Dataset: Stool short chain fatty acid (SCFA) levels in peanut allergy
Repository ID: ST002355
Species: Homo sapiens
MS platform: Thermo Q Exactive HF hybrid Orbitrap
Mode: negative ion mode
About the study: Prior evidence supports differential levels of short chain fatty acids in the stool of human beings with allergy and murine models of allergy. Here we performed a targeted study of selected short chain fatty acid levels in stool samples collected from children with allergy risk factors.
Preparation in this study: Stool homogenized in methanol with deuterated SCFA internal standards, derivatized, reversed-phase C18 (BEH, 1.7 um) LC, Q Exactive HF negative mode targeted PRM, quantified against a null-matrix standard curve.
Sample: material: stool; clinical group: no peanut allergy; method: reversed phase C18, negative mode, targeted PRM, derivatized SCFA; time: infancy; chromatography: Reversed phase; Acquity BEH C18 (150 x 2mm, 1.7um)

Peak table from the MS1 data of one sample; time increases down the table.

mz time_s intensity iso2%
265.0846 331 2.5e4 -
251.1051 331 2.0e4 -
333.1320 332 2.6e4 -
198.0415 332 2.4e4 -
306.0847 332 2.2e4 -
180.9229 332 2.7e4 -
236.9293 332 4.0e4 -
163.9074 332 1.9e4 -
161.0552 333 3.3e4 -
326.1373 333 2.4e4 -
196.0834 333 2.2e4 -
182.0929 333 2.0e4 -
341.1119 333 2.5e4 -
214.0467 333 2.2e4 -
309.0955 333 2.1e4 -
314.1374 333 2.1e4 -
288.0852 333 2.0e4 -
327.1326 333 2.0e4 -
290.1260 333 1.9e4 -
172.0716 333 2.9e4 -
218.0336 333 2.2e4 -
226.0580 333 2.1e4 -
371.9012 333 2.9e4 -
182.8961 333 2.2e4 -
235.9443 334 2.3e4 -
299.1009 334 2.2e4 -
206.9723 334 2.1e4 -
187.0387 334 1.9e4 -
212.9826 334 2.8e4 -
256.0689 334 1.8e4 -
270.0847 335 2.2e4 -
232.9348 335 2.0e4 -
316.9479 335 1.8e4 -
277.0944 336 2.6e4 -
199.0468 336 2.5e4 -
222.0518 336 2.5e4 -
278.1259 336 2.3e4 -
254.0685 336 2.1e4 -
184.0510 336 2.1e4 -
215.0785 336 3.5e4 -
231.0631 336 3.4e4 -
259.0839 336 2.9e4 -
172.0716 336 2.8e4 -
279.1101 336 2.7e4 -
320.1115 336 2.7e4 -
251.1149 336 2.6e4 -
310.1161 336 2.5e4 -
245.1043 336 2.4e4 -
202.0832 336 2.4e4 -
227.0573 336 2.3e4 -
279.1213 336 2.2e4 -
156.0487 336 2.1e4 -
250.0581 336 2.1e4 -
253.0579 336 2.1e4 -
288.0851 336 1.9e4 -
233.9845 337 3.3e4 -
323.1111 337 2.7e4 -
223.0471 337 2.6e4 -
296.0902 337 2.5e4 -
320.1002 337 2.5e4 -
217.0496 337 2.3e4 -
322.1161 337 2.3e4 -
206.0932 337 2.2e4 -
231.0524 337 2.2e4 -
321.1318 337 2.1e4 -
351.1325 337 2.1e4 -
171.0767 337 1.9e4 -
195.9766 337 1.8e4 -
195.0599 337 2.6e4 -
295.1161 337 2.3e4 -
170.9435 338 1.9e4 -
352.8539 338 2.2e4 -
326.1010 339 3.0e4 -
178.0808 339 2.7e4 -
257.9581 339 2.6e4 -
266.1161 339 2.4e4 -
369.1431 339 1.9e4 -
362.8758 339 2.5e4 -
326.1373 339 2.5e4 -
268.0689 339 2.3e4 -
320.8865 339 2.2e4 -
306.0845 339 2.1e4 -
299.1008 339 2.1e4 -
200.0228 339 2.9e4 -
178.9483 339 2.8e4 -
182.8960 339 2.6e4 -
187.0386 339 2.6e4 -
186.0436 339 2.2e4 -
217.9616 340 2.7e4 -
214.1095 340 2.2e4 -
334.1272 340 2.4e4 -
232.1202 340 2.1e4 -
300.0851 340 2.0e4 -
205.8667 340 2.5e4 -
297.1217 340 2.2e4 -
275.1265 341 3.1e4 -
318.0957 341 3.0e4 -
156.0308 341 2.9e4 -
358.1273 341 2.9e4 -
258.0635 341 2.9e4 -
